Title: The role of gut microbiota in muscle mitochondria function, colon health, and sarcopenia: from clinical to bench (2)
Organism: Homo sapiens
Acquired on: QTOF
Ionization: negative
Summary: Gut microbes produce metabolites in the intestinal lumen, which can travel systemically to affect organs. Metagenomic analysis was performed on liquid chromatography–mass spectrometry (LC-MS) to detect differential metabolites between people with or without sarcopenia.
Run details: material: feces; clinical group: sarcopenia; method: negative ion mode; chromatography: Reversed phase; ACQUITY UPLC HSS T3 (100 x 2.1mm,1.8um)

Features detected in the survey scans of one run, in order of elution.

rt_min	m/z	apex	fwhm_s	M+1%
13.00	181.937	2.8e2	11	-
13.01	249.845	3.2e2	2	-
13.01	159.860	2.9e2	5	-
13.04	203.857	4.2e2	64	-
13.04	124.891	3.4e2	6	-
13.04	243.846	3.1e2	4	-
13.06	221.825	6.1e2	20	-
13.06	216.877	3.3e2	3	-
13.07	273.826	2.6e2	5	-
13.07	225.931	6.2e2	3	-
13.08	200.945	3.6e2	19	-
13.11	405.828	2.9e2	9	-
13.13	255.233	2.5e2	5	-
13.14	265.918	3.0e2	3	-
13.14	291.989	2.5e2	4	-
13.15	247.866	2.7e2	6	-
13.17	326.753	3.2e2	7	-
13.19	172.880	3.5e2	3	-
13.21	119.948	3.0e2	10	-
13.22	214.880	4.4e2	8	-
13.22	216.878	2.5e2	6	-
13.24	257.819	3.4e2	22	-
13.24	168.913	3.2e2	4	-
13.24	162.807	3.1e2	6	-
13.25	159.860	2.9e2	5	-
13.26	198.907	3.6e2	4	-
13.27	181.938	3.8e2	11	-
13.29	247.866	2.4e2	4	-
13.30	1036.992	2.7e2	5	-
13.31	238.889	2.7e2	7	-
13.35	217.861	3.0e2	6	-
13.35	329.841	3.0e2	6	-
13.37	180.831	3.2e2	7	-
13.39	981.015	3.2e2	38	-
13.40	59.015	2.5e2	5	-
13.42	157.863	3.9e2	22	-
13.42	247.866	3.0e2	5	-
13.42	146.939	2.7e2	5	-
13.46	217.861	3.0e2	9	-
13.49	330.747	2.9e2	4	-
13.49	59.015	2.8e2	4	-
13.52	117.020	2.7e2	6	-
13.55	192.933	2.9e2	6	-
13.55	226.825	2.5e2	11	-
13.56	393.893	2.9e2	5	-
13.56	195.906	3.7e2	22	-
13.59	168.913	2.9e2	8	-
13.60	305.797	3.1e2	6	-
13.60	255.822	3.1e2	13	-
13.61	246.871	2.6e2	3	-
13.62	223.823	3.1e2	5	-
13.63	123.901	2.7e2	2	-
13.65	87.926	3.4e2	24	-
13.66	143.991	2.9e2	7	-
13.67	149.917	3.1e2	15	-
13.69	124.891	4.3e2	49	-
13.70	180.831	3.6e2	7	-
13.70	194.956	3.2e2	4	-
13.71	257.819	3.3e2	8	-
13.78	192.933	3.1e2	10	-
13.81	195.906	3.7e2	8	-
13.81	99.926	2.7e2	9	-
13.84	168.913	3.1e2	9	-
13.85	149.918	4.1e2	8	-
13.85	194.956	3.1e2	7	-
13.85	203.857	3.3e2	3	-
13.89	221.824	5.5e2	4	-
13.90	208.930	4.3e2	43	-
13.91	514.892	3.3e2	4	-
13.91	276.930	2.4e2	7	-
13.93	250.980	3.1e2	6	-
13.93	246.867	2.7e2	5	-
13.93	955.968	2.7e2	7	-
13.94	273.827	3.0e2	4	-
